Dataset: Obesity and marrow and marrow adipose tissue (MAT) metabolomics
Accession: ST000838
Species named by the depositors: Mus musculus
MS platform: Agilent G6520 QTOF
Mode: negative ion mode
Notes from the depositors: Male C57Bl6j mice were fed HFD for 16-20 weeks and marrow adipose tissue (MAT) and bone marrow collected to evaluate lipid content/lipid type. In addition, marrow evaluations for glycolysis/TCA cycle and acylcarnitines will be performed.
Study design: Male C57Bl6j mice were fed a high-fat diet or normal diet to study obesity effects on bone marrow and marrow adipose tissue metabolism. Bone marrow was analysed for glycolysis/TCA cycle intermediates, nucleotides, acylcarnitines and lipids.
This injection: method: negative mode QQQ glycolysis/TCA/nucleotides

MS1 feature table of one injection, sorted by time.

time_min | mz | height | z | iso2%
30.54 | 463.265 | 5.7e2 | - | -
30.55 | 529.290 | 7.3e2 | - | -
30.55 | 250.981 | 3.9e2 | - | -
30.57 | 261.056 | 5.2e2 | - | -
30.59 | 402.995 | 7.9e2 | - | -
30.59 | 248.044 | 5.0e2 | - | -
30.59 | 331.097 | 4.7e2 | - | -
30.59 | 462.276 | 4.1e2 | - | -
30.60 | 180.988 | 5.4e2 | - | -
30.60 | 282.252 | 4.5e2 | - | -
30.60 | 338.895 | 4.1e2 | - | -
30.60 | 367.886 | 4.0e2 | - | -
30.62 | 290.909 | 8.2e2 | - | -
30.62 | 330.975 | 6.3e2 | - | -
30.62 | 352.859 | 6.0e2 | - | -
30.62 | 294.890 | 6.0e2 | - | -
30.62 | 486.256 | 5.1e2 | - | -
30.64 | 198.955 | 7.6e2 | - | -
30.64 | 279.235 | 6.8e2 | - | -
30.64 | 515.288 | 6.2e2 | - | -
30.64 | 529.295 | 5.7e2 | - | -
30.65 | 463.269 | 5.5e2 | - | -
30.65 | 136.937 | 4.9e2 | - | -
30.67 | 339.033 | 7.4e2 | - | -
30.67 | 230.988 | 4.4e2 | - | -
30.67 | 293.180 | 4.3e2 | - | -
30.69 | 311.904 | 7.2e2 | - | -
30.69 | 274.054 | 6.3e2 | - | -
30.69 | 329.094 | 5.0e2 | - | -
30.69 | 326.022 | 4.6e2 | - | -
30.70 | 227.203 | 6.4e2 | - | -
30.70 | 337.898 | 5.1e2 | - | -
30.72 | 327.015 | 8.6e2 | - | -
30.72 | 270.899 | 5.8e2 | - | -
30.72 | 130.992 | 5.1e2 | - | -
30.72 | 412.831 | 4.2e2 | - | -
30.74 | 311.166 | 7.7e2 | - | -
30.74 | 330.922 | 7.6e2 | - | -
30.75 | 529.288 | 5.4e2 | - | -
30.77 | 241.218 | 4.5e2 | - | -
